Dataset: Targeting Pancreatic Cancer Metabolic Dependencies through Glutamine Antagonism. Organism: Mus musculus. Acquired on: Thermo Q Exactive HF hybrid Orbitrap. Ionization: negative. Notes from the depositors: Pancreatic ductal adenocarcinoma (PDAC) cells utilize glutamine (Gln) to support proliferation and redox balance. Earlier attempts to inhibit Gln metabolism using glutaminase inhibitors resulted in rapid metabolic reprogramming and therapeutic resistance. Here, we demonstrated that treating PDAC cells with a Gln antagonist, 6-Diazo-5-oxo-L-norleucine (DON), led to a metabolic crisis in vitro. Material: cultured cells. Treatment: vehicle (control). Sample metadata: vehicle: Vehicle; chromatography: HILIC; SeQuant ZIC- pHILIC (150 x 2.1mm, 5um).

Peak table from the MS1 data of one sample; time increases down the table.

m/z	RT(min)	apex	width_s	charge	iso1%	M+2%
122.005	16.68	2.7e4	5	-	-	-
91.037	16.72	4.4e4	51	-	-	-
96.986	16.72	3.8e4	20	-	-	-
114.901	16.72	3.2e4	40	-	-	-
179.055	16.75	3.3e4	181	-	-	-
78.070	16.75	2.9e4	8	-	-	-
190.972	16.77	1.2e5	13	-	-	-
191.068	16.77	1.1e5	8	-	-	-
80.964	16.79	9.7e4	20	-	-	-
601.007	16.79	5.5e4	17	1	25	-
164.959	16.79	3.5e4	20	-	-	-
96.951	16.79	3.4e4	21	-	-	-
205.832	16.81	1.5e5	229	-	-	-
133.013	16.81	5.3e4	25	-	-	-
622.989	16.81	4.0e4	17	1	21	-
91.037	16.81	3.5e4	11	-	-	-
78.059	16.81	3.2e4	16	-	-	-
121.963	16.81	3.1e4	11	-	-	-
207.829	16.84	4.1e4	45	-	-	-
376.098	16.84	3.2e4	19	-	-	-
360.970	16.84	3.2e4	47	-	-	-
157.123	16.84	2.9e4	44	-	-	-
134.864	16.88	8.0e4	8	-	-	-
176.935	16.88	4.5e4	20	-	-	-
78.082	16.88	2.5e4	17	-	-	-
204.033	16.90	4.4e4	21	-	-	-
135.970	16.92	1.4e5	255	-	-	-
234.871	16.92	2.7e4	19	-	-	-
116.982	16.94	4.9e4	29	-	-	-
248.023	16.94	4.0e4	21	-	-	-
238.869	16.94	2.7e4	16	-	-	-
78.080	16.94	2.6e4	7	-	-	-
173.957	16.97	5.3e4	23	-	-	-
240.870	16.97	3.8e4	20	-	-	-
121.983	16.97	3.7e4	5	-	-	-
362.083	16.97	2.5e4	15	-	-	-
134.864	16.99	6.0e4	26	-	-	-
164.959	16.99	3.3e4	13	-	-	-
78.058	16.99	2.6e4	7	-	-	-
191.067	17.01	8.9e4	5	-	-	-
